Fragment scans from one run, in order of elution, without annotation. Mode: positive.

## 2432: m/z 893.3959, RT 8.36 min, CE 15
[65.960, 903]
[73.063, 872]
[86.097, 941]
[117.848, 879]
[120.080, 735]
[126.950, 957]
[134.882, 888]
[178.805, 718]
[222.819, 716]
[266.947, 999]
[742.406, 708]
[771.932, 703]
[787.517, 803]
[839.118, 790]
[849.049, 969]
[880.276, 821]
[888.139, 809]
[891.710, 770]

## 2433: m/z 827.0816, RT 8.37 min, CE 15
[84.081, 864]
[86.097, 613]
[120.080, 966]
[129.102, 999]
[136.075, 576]
[403.672, 748]
[655.642, 560]
[674.128, 496]
[733.424, 500]
[755.834, 476]
[766.047, 549]
[771.908, 492]
[776.558, 910]
[786.281, 468]
[790.282, 590]
[797.712, 467]
[821.138, 484]
[822.463, 464]

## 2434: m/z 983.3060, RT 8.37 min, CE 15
[129.102, 558]
[727.262, 678]
[886.747, 646]
[893.266, 728]
[909.156, 897]
[931.118, 796]
[939.741, 630]
[942.435, 671]
[945.681, 631]
[950.797, 631]
[954.143, 571]
[954.366, 805]
[963.805, 600]
[967.802, 749]
[968.229, 685]
[976.414, 727]
[978.244, 999]
[978.335, 747]

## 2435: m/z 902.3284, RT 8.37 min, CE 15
[70.065, 415]
[120.081, 440]
[136.075, 428]
[157.978, 817]
[759.361, 391]
[791.373, 759]
[807.340, 461]
[809.213, 424]
[831.990, 451]
[849.713, 384]
[881.240, 410]
[882.295, 412]
[882.658, 563]
[885.449, 487]
[894.217, 388]
[895.529, 797]
[896.646, 441]
[900.502, 999]

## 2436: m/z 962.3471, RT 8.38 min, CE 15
[86.097, 548]
[120.080, 694]
[734.382, 523]
[773.323, 524]
[841.085, 773]
[878.013, 946]
[880.857, 551]
[886.578, 909]
[890.008, 963]
[920.291, 623]
[923.170, 868]
[933.411, 955]
[935.560, 679]
[940.466, 532]
[948.453, 626]
[953.712, 650]
[956.131, 999]
[959.148, 815]

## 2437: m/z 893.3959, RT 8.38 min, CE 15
[70.066, 667]
[84.081, 557]
[86.096, 795]
[110.071, 517]
[120.081, 823]
[129.101, 999]
[763.075, 493]
[808.218, 708]
[809.630, 469]
[828.598, 610]
[836.213, 610]
[838.040, 462]
[855.699, 647]
[856.501, 965]
[867.611, 515]
[868.957, 553]
[883.598, 507]
[887.193, 788]

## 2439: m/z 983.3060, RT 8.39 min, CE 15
[117.975, 999]
[120.081, 545]
[745.255, 485]
[751.502, 822]
[841.452, 853]
[845.505, 602]
[858.065, 438]
[869.867, 536]
[880.132, 461]
[893.650, 581]
[911.231, 576]
[928.211, 431]
[936.962, 447]
[943.573, 712]
[947.479, 623]
[961.779, 865]
[972.312, 441]
[973.776, 901]

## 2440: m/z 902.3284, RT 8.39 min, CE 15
[120.080, 802]
[129.103, 477]
[136.076, 642]
[745.171, 999]
[784.166, 542]
[794.714, 471]
[800.214, 548]
[813.746, 504]
[814.128, 552]
[839.282, 487]
[847.701, 539]
[854.964, 498]
[858.742, 887]
[885.524, 485]
[887.646, 734]
[887.799, 626]
[898.809, 570]
[900.236, 792]

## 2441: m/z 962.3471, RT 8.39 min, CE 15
[86.096, 667]
[120.081, 638]
[808.157, 884]
[857.041, 599]
[857.680, 588]
[858.004, 570]
[862.390, 481]
[889.294, 495]
[916.948, 575]
[922.642, 699]
[937.106, 871]
[942.783, 834]
[947.060, 758]
[948.804, 655]
[950.823, 502]
[952.274, 545]
[956.230, 678]
[957.193, 999]

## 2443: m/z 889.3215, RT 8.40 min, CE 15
[51.992, 669]
[54.928, 999]
[86.095, 641]
[96.047, 585]
[101.896, 703]
[120.081, 571]
[129.102, 489]
[156.052, 510]
[173.192, 614]
[176.957, 597]
[207.798, 619]
[742.383, 600]
[772.405, 799]
[784.042, 483]
[821.329, 512]
[873.074, 634]
[876.898, 714]
[882.230, 640]

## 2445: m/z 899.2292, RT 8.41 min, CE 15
[120.081, 519]
[129.102, 600]
[136.076, 547]
[148.825, 868]
[748.336, 768]
[824.518, 678]
[842.686, 905]
[855.210, 552]
[858.648, 413]
[863.003, 612]
[864.142, 478]
[871.118, 959]
[880.086, 459]
[885.661, 412]
[890.682, 486]
[892.992, 519]
[894.792, 924]
[897.365, 999]

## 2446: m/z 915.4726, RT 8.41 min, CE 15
[86.096, 811]
[120.081, 747]
[129.103, 940]
[226.906, 999]
[731.125, 685]
[814.205, 685]
[816.179, 902]
[819.220, 767]
[840.892, 598]
[858.538, 646]
[868.038, 882]
[873.456, 571]
[880.697, 766]
[901.304, 951]
[903.411, 651]
[907.774, 548]
[912.300, 707]
[913.657, 593]

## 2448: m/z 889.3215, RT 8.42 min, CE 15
[86.096, 578]
[120.081, 806]
[129.102, 702]
[136.075, 896]
[759.190, 522]
[772.146, 814]
[782.659, 636]
[791.239, 540]
[808.259, 536]
[823.928, 923]
[832.348, 532]
[838.403, 540]
[845.202, 999]
[851.114, 919]
[852.263, 533]
[864.451, 540]
[879.022, 893]
[881.428, 623]

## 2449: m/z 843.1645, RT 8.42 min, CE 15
[84.081, 594]
[86.097, 782]
[120.081, 919]
[129.102, 641]
[706.033, 480]
[759.462, 804]
[765.136, 620]
[771.789, 563]
[773.608, 597]
[773.852, 564]
[775.193, 482]
[776.653, 485]
[783.058, 540]
[792.212, 999]
[793.289, 659]
[803.937, 510]
[814.154, 489]
[816.925, 507]

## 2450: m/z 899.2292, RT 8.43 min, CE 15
[86.096, 560]
[120.081, 880]
[136.075, 476]
[159.093, 479]
[794.913, 561]
[808.829, 533]
[813.513, 494]
[834.791, 487]
[835.867, 476]
[842.062, 999]
[848.268, 770]
[858.411, 645]
[858.518, 612]
[867.334, 582]
[880.977, 480]
[882.363, 504]
[882.597, 614]
[889.737, 579]

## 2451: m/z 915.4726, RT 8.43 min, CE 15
[70.065, 865]
[84.080, 655]
[86.096, 690]
[110.071, 669]
[120.080, 770]
[778.660, 882]
[785.246, 710]
[787.695, 739]
[838.914, 613]
[867.940, 854]
[870.158, 959]
[874.719, 705]
[876.622, 652]
[883.592, 655]
[892.636, 891]
[896.102, 999]
[907.143, 662]
[912.104, 579]

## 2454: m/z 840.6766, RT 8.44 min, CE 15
[50.911, 427]
[51.957, 905]
[52.061, 510]
[52.082, 408]
[58.044, 664]
[81.014, 466]
[81.895, 582]
[86.097, 452]
[106.135, 689]
[120.080, 432]
[137.860, 525]
[771.068, 620]
[793.985, 495]
[805.318, 999]
[812.537, 430]
[817.699, 582]
[838.806, 613]
[839.103, 744]

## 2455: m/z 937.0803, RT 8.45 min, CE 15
[84.082, 472]
[86.096, 684]
[120.080, 604]
[221.876, 925]
[807.844, 474]
[850.712, 527]
[858.182, 720]
[862.886, 997]
[891.025, 516]
[895.875, 604]
[911.412, 455]
[912.923, 999]
[913.532, 762]
[913.625, 528]
[916.840, 449]
[923.977, 481]
[925.872, 725]
[932.281, 715]

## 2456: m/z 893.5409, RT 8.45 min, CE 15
[84.080, 480]
[86.097, 828]
[120.080, 861]
[129.102, 823]
[155.032, 613]
[751.744, 468]
[801.593, 463]
[821.508, 523]
[824.555, 532]
[846.559, 622]
[849.594, 478]
[862.244, 610]
[864.107, 671]
[879.472, 551]
[879.969, 853]
[881.841, 566]
[883.098, 718]
[887.674, 999]

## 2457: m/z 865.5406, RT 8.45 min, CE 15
[84.080, 557]
[86.097, 532]
[120.081, 543]
[129.102, 790]
[136.075, 999]
[198.244, 425]
[769.008, 418]
[783.250, 699]
[808.579, 570]
[810.693, 422]
[818.945, 428]
[832.420, 544]
[839.730, 444]
[843.058, 557]
[851.435, 473]
[859.500, 585]
[860.408, 694]
[861.261, 476]

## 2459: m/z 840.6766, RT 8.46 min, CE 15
[70.065, 439]
[84.081, 433]
[86.097, 534]
[110.072, 421]
[120.081, 649]
[129.102, 999]
[136.075, 597]
[765.116, 519]
[784.101, 646]
[813.210, 431]
[813.815, 431]
[816.605, 446]
[823.802, 681]
[828.803, 431]
[832.002, 423]
[832.922, 418]
[833.368, 426]
[839.032, 498]

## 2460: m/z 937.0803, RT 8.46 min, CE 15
[70.066, 378]
[120.081, 433]
[136.075, 411]
[695.033, 999]
[714.926, 638]
[771.937, 462]
[786.368, 589]
[843.433, 509]
[886.750, 408]
[887.721, 557]
[921.048, 391]
[924.954, 426]
[926.577, 498]
[927.375, 431]
[931.800, 386]
[932.447, 512]
[934.231, 436]
[934.644, 559]

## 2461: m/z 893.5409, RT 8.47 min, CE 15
[84.081, 676]
[86.097, 808]
[129.102, 839]
[136.075, 635]
[159.092, 600]
[735.494, 981]
[737.168, 666]
[811.170, 618]
[816.756, 620]
[823.354, 548]
[839.028, 685]
[842.331, 999]
[878.666, 623]
[881.687, 582]
[884.305, 915]
[884.526, 578]
[888.372, 545]
[891.595, 651]

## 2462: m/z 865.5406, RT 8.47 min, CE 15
[84.081, 550]
[86.096, 652]
[120.081, 456]
[129.102, 727]
[136.074, 414]
[719.316, 440]
[738.781, 470]
[742.281, 470]
[751.394, 533]
[779.880, 785]
[791.394, 677]
[824.812, 419]
[826.976, 541]
[831.703, 999]
[836.628, 635]
[843.516, 959]
[850.110, 616]
[855.108, 449]

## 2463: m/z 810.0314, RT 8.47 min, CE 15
[70.064, 477]
[84.080, 953]
[86.096, 963]
[110.071, 518]
[120.081, 999]
[129.103, 806]
[136.075, 819]
[250.897, 853]
[618.047, 966]
[695.209, 539]
[729.190, 621]
[758.517, 568]
[767.998, 558]
[773.609, 612]
[775.920, 697]
[800.213, 522]
[801.875, 752]
[805.375, 506]

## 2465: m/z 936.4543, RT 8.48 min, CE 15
[53.076, 875]
[62.055, 703]
[64.024, 801]
[92.870, 999]
[109.087, 635]
[123.997, 691]
[158.902, 752]
[352.339, 670]
[855.225, 993]
[858.425, 677]
[874.502, 653]
[874.686, 620]
[880.772, 640]
[889.205, 655]
[900.781, 624]
[917.143, 627]
[930.577, 635]
[933.048, 742]

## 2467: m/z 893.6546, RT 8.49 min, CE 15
[70.065, 607]
[84.082, 526]
[86.096, 749]
[120.081, 887]
[129.103, 808]
[136.076, 927]
[737.098, 510]
[816.425, 486]
[823.355, 521]
[826.621, 999]
[839.471, 778]
[842.972, 570]
[859.037, 481]
[872.152, 695]
[878.794, 576]
[888.525, 500]
[890.728, 608]
[891.089, 518]

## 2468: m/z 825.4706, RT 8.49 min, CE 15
[84.081, 516]
[86.096, 681]
[120.081, 999]
[129.102, 609]
[136.074, 372]
[159.091, 432]
[643.593, 483]
[704.021, 542]
[740.851, 636]
[757.031, 663]
[762.648, 363]
[785.093, 397]
[798.925, 389]
[805.053, 559]
[807.307, 375]
[814.659, 402]
[817.210, 439]
[821.984, 536]

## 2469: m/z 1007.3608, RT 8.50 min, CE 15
[793.385, 808]
[877.011, 999]
[877.363, 540]
[910.374, 705]
[934.364, 561]
[965.452, 830]
[971.093, 572]
[979.359, 505]
[985.902, 504]
[988.358, 627]
[988.526, 810]
[989.661, 521]
[992.806, 991]
[998.650, 504]
[1001.158, 592]
[1002.453, 600]
[1003.688, 853]
[1004.450, 694]

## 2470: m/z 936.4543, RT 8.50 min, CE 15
[70.065, 422]
[120.080, 494]
[129.102, 467]
[726.301, 427]
[829.800, 479]
[873.298, 409]
[885.448, 599]
[899.416, 441]
[899.775, 442]
[902.548, 409]
[903.563, 436]
[914.784, 424]
[918.624, 999]
[925.531, 599]
[928.684, 460]
[932.190, 550]
[932.464, 432]
[934.267, 854]

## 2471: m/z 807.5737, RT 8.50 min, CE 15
[70.066, 430]
[86.096, 739]
[120.081, 847]
[129.103, 984]
[136.075, 999]
[667.400, 519]
[670.872, 574]
[682.989, 965]
[701.437, 636]
[702.364, 756]
[706.186, 518]
[717.837, 449]
[745.381, 541]
[748.393, 425]
[752.705, 572]
[768.332, 449]
[775.818, 463]
[789.763, 449]

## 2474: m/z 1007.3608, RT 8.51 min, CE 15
[120.081, 450]
[330.702, 556]
[719.851, 439]
[883.951, 512]
[914.614, 575]
[929.848, 449]
[935.048, 779]
[938.794, 492]
[940.357, 417]
[948.668, 657]
[967.166, 789]
[970.601, 813]
[975.930, 427]
[995.590, 999]
[996.313, 614]
[997.948, 505]
[998.607, 482]
[1005.239, 435]

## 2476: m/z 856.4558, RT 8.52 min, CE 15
[52.901, 453]
[68.935, 402]
[69.916, 492]
[73.092, 419]
[80.888, 748]
[83.918, 403]
[84.882, 431]
[120.937, 402]
[124.108, 469]
[131.124, 469]
[150.935, 999]
[155.009, 450]
[237.006, 549]
[765.290, 451]
[775.943, 485]
[794.533, 496]
[827.570, 429]
[845.534, 578]

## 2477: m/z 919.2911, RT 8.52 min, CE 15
[84.081, 538]
[86.096, 870]
[120.080, 647]
[751.370, 693]
[768.894, 785]
[800.914, 676]
[810.579, 533]
[837.894, 566]
[840.915, 999]
[852.126, 529]
[856.713, 939]
[882.337, 775]
[897.460, 731]
[904.540, 752]
[907.805, 702]
[910.410, 568]
[913.971, 698]
[919.280, 673]

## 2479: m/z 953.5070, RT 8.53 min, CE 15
[86.096, 815]
[129.102, 923]
[136.076, 597]
[798.411, 580]
[842.081, 814]
[849.414, 899]
[854.893, 716]
[914.989, 593]
[923.587, 570]
[926.051, 735]
[931.141, 564]
[932.219, 617]
[934.593, 570]
[939.568, 908]
[942.025, 999]
[946.394, 854]
[947.421, 557]
[950.936, 731]

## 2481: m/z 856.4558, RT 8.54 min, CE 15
[84.080, 609]
[86.096, 576]
[120.081, 999]
[129.101, 605]
[777.995, 847]
[782.406, 607]
[794.801, 743]
[798.950, 719]
[813.895, 580]
[814.249, 963]
[815.233, 643]
[817.078, 669]
[821.432, 791]
[827.281, 590]
[840.060, 609]
[840.169, 902]
[842.007, 597]
[851.769, 658]

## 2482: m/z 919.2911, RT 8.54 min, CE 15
[86.097, 533]
[120.081, 681]
[129.101, 687]
[136.075, 590]
[690.885, 554]
[765.430, 577]
[767.076, 633]
[770.251, 999]
[806.583, 554]
[807.707, 563]
[808.869, 584]
[858.678, 585]
[876.901, 591]
[891.199, 566]
[903.816, 560]
[905.499, 543]
[914.956, 565]
[919.297, 612]

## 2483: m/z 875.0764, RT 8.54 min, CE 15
[84.081, 676]
[86.097, 530]
[110.071, 658]
[120.080, 539]
[129.102, 801]
[136.075, 694]
[677.891, 999]
[700.306, 555]
[787.256, 837]
[802.977, 555]
[808.165, 806]
[831.784, 519]
[832.836, 623]
[839.785, 670]
[861.851, 614]
[866.931, 634]
[869.107, 593]
[875.083, 571]

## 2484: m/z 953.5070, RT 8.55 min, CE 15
[86.096, 688]
[129.102, 668]
[681.361, 498]
[774.886, 822]
[806.658, 913]
[854.608, 561]
[871.509, 563]
[874.517, 750]
[928.074, 498]
[938.924, 572]
[939.510, 999]
[940.212, 749]
[943.975, 887]
[949.825, 637]
[950.668, 497]
[951.322, 983]
[951.810, 559]
[953.499, 489]

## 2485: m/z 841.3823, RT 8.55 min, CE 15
[70.065, 496]
[84.044, 517]
[84.081, 720]
[86.096, 497]
[120.080, 707]
[129.102, 999]
[699.374, 362]
[731.126, 439]
[757.228, 402]
[787.402, 374]
[791.787, 426]
[805.332, 780]
[810.315, 445]
[821.894, 737]
[825.001, 363]
[830.019, 405]
[835.461, 418]
[839.380, 517]

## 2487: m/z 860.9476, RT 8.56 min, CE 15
[70.028, 657]
[71.081, 506]
[71.900, 885]
[83.004, 622]
[86.096, 468]
[87.103, 692]
[91.969, 464]
[92.989, 999]
[102.124, 495]
[111.921, 611]
[113.938, 450]
[129.102, 440]
[297.679, 671]
[787.390, 651]
[814.458, 636]
[822.234, 501]
[848.039, 493]
[858.166, 513]

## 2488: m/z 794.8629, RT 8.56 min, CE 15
[70.065, 715]
[84.081, 803]
[86.097, 685]
[104.053, 400]
[120.081, 999]
[129.102, 995]
[136.075, 593]
[693.380, 458]
[698.690, 393]
[717.432, 391]
[722.789, 422]
[736.700, 524]
[738.694, 403]
[756.956, 437]
[765.809, 455]
[766.344, 641]
[785.185, 424]
[786.221, 470]

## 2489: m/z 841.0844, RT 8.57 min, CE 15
[86.096, 639]
[120.081, 714]
[129.103, 737]
[136.076, 574]
[683.372, 507]
[713.068, 511]
[747.087, 478]
[756.359, 758]
[775.763, 671]
[805.200, 999]
[807.749, 966]
[808.058, 884]
[813.118, 563]
[828.023, 525]
[829.300, 600]
[832.557, 461]
[837.886, 591]
[839.199, 512]

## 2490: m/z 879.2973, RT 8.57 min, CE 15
[86.097, 619]
[120.081, 628]
[129.102, 690]
[136.075, 684]
[791.333, 428]
[808.497, 607]
[810.969, 535]
[818.021, 839]
[818.402, 604]
[824.501, 397]
[826.626, 488]
[841.131, 430]
[854.842, 999]
[860.481, 628]
[862.743, 468]
[863.822, 510]
[870.316, 474]
[876.827, 505]

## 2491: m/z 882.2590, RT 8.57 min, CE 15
[70.064, 539]
[120.081, 551]
[129.102, 999]
[768.281, 438]
[778.451, 508]
[789.938, 441]
[821.226, 507]
[821.588, 464]
[822.234, 428]
[827.020, 796]
[827.627, 472]
[829.382, 442]
[830.635, 431]
[832.775, 419]
[858.793, 555]
[859.099, 566]
[864.979, 464]
[877.052, 466]

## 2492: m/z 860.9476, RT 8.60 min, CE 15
[70.065, 442]
[84.081, 700]
[86.096, 847]
[120.080, 611]
[129.101, 865]
[717.979, 560]
[759.947, 949]
[772.825, 543]
[784.546, 515]
[793.525, 454]
[800.907, 999]
[816.256, 535]
[820.236, 474]
[830.299, 693]
[836.225, 926]
[840.035, 566]
[850.450, 542]
[851.367, 525]

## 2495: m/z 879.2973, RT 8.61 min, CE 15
[70.065, 698]
[120.081, 623]
[129.102, 831]
[136.075, 506]
[771.016, 976]
[775.744, 661]
[781.180, 526]
[795.961, 520]
[807.938, 510]
[809.642, 642]
[817.722, 473]
[819.756, 820]
[833.171, 915]
[844.005, 521]
[856.495, 999]
[856.565, 492]
[871.381, 755]
[872.837, 643]

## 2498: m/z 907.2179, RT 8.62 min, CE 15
[62.942, 502]
[88.927, 496]
[104.001, 700]
[129.101, 577]
[137.840, 601]
[244.723, 502]
[794.628, 532]
[808.927, 790]
[814.354, 721]
[824.037, 999]
[841.917, 739]
[854.582, 551]
[860.472, 655]
[873.715, 495]
[874.396, 614]
[883.435, 512]
[899.217, 568]
[902.741, 646]

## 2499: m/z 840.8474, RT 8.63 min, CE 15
[84.081, 653]
[86.096, 584]
[110.071, 655]
[120.080, 967]
[129.101, 999]
[136.074, 702]
[705.341, 469]
[720.383, 835]
[753.895, 779]
[775.903, 707]
[778.248, 564]
[796.531, 563]
[808.828, 605]
[813.178, 819]
[820.299, 684]
[827.400, 797]
[830.559, 806]
[838.819, 508]

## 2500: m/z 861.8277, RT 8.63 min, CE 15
[84.081, 565]
[86.097, 818]
[120.080, 713]
[129.102, 545]
[195.036, 585]
[704.689, 999]
[708.207, 702]
[734.204, 569]
[774.463, 706]
[777.695, 668]
[778.682, 555]
[781.233, 698]
[792.229, 572]
[811.589, 670]
[815.479, 774]
[836.389, 920]
[838.304, 545]
[860.289, 734]

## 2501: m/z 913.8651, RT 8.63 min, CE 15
[84.080, 442]
[86.097, 403]
[120.081, 536]
[129.102, 420]
[136.075, 456]
[652.404, 470]
[724.982, 452]
[738.361, 627]
[789.314, 547]
[805.331, 673]
[825.423, 487]
[835.928, 526]
[873.058, 495]
[882.413, 554]
[883.804, 430]
[899.420, 420]
[908.826, 786]
[911.662, 999]

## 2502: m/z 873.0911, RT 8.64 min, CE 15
[86.096, 711]
[120.081, 589]
[129.102, 653]
[275.310, 643]
[705.588, 660]
[742.251, 583]
[757.175, 590]
[777.554, 537]
[795.999, 702]
[796.870, 757]
[799.321, 613]
[800.333, 948]
[821.315, 999]
[827.634, 881]
[851.533, 494]
[855.526, 515]
[858.437, 497]
[865.706, 763]

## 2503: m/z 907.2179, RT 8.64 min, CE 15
[120.081, 772]
[217.841, 701]
[702.251, 710]
[760.679, 473]
[761.538, 490]
[792.966, 490]
[820.064, 567]
[820.325, 466]
[821.589, 518]
[847.173, 713]
[853.128, 547]
[856.084, 493]
[858.746, 575]
[861.803, 537]
[864.294, 520]
[880.867, 999]
[889.037, 526]
[899.713, 533]

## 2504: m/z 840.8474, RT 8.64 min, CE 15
[70.065, 403]
[84.081, 776]
[86.096, 732]
[120.081, 639]
[129.102, 462]
[136.075, 511]
[717.428, 425]
[732.886, 487]
[744.306, 441]
[773.039, 999]
[783.097, 480]
[791.025, 541]
[793.878, 456]
[813.209, 560]
[815.991, 415]
[818.360, 463]
[835.467, 470]
[838.465, 399]

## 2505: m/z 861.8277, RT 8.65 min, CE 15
[70.065, 610]
[86.096, 738]
[120.081, 793]
[129.102, 759]
[136.076, 492]
[735.416, 610]
[757.423, 581]
[765.768, 714]
[770.602, 498]
[785.788, 593]
[788.652, 999]
[790.373, 678]
[814.145, 537]
[814.341, 645]
[828.507, 599]
[834.269, 491]
[858.119, 635]
[859.925, 617]

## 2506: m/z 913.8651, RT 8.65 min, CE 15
[86.096, 684]
[120.080, 677]
[129.102, 999]
[764.507, 675]
[802.345, 699]
[825.753, 689]
[830.550, 867]
[864.046, 782]
[882.480, 861]
[883.053, 590]
[883.319, 727]
[887.480, 969]
[888.060, 876]
[905.733, 663]
[907.763, 643]
[907.937, 724]
[910.909, 689]
[911.708, 859]

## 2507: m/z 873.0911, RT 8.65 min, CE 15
[70.065, 456]
[86.097, 616]
[120.081, 697]
[129.102, 572]
[749.077, 999]
[795.608, 390]
[818.726, 393]
[820.486, 859]
[825.955, 515]
[827.306, 521]
[831.303, 383]
[837.275, 432]
[838.110, 379]
[838.169, 539]
[849.697, 409]
[854.297, 402]
[862.891, 688]
[868.758, 392]

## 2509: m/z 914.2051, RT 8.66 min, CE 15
[75.908, 916]
[89.019, 999]
[108.875, 505]
[120.084, 522]
[129.054, 562]
[150.994, 550]
[152.194, 646]
[718.771, 487]
[786.428, 839]
[820.956, 706]
[838.059, 485]
[851.276, 507]
[856.487, 894]
[879.281, 705]
[882.161, 554]
[884.743, 762]
[901.004, 796]
[911.138, 607]

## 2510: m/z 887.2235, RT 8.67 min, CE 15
[120.081, 787]
[129.102, 579]
[228.094, 859]
[738.343, 535]
[777.126, 689]
[794.662, 764]
[798.586, 535]
[801.262, 541]
[824.580, 558]
[828.337, 694]
[832.369, 788]
[834.867, 962]
[835.322, 716]
[849.971, 576]
[873.940, 663]
[874.773, 999]
[875.325, 527]
[882.447, 789]

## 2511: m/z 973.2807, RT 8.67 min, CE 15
[118.905, 524]
[251.822, 746]
[771.340, 836]
[808.086, 422]
[850.099, 665]
[892.378, 649]
[924.641, 466]
[926.184, 556]
[929.680, 478]
[934.323, 794]
[948.498, 514]
[963.875, 448]
[965.946, 536]
[966.678, 999]
[966.829, 529]
[968.250, 889]
[970.444, 495]
[971.640, 598]

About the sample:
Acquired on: Waters SYNAPT G2-S
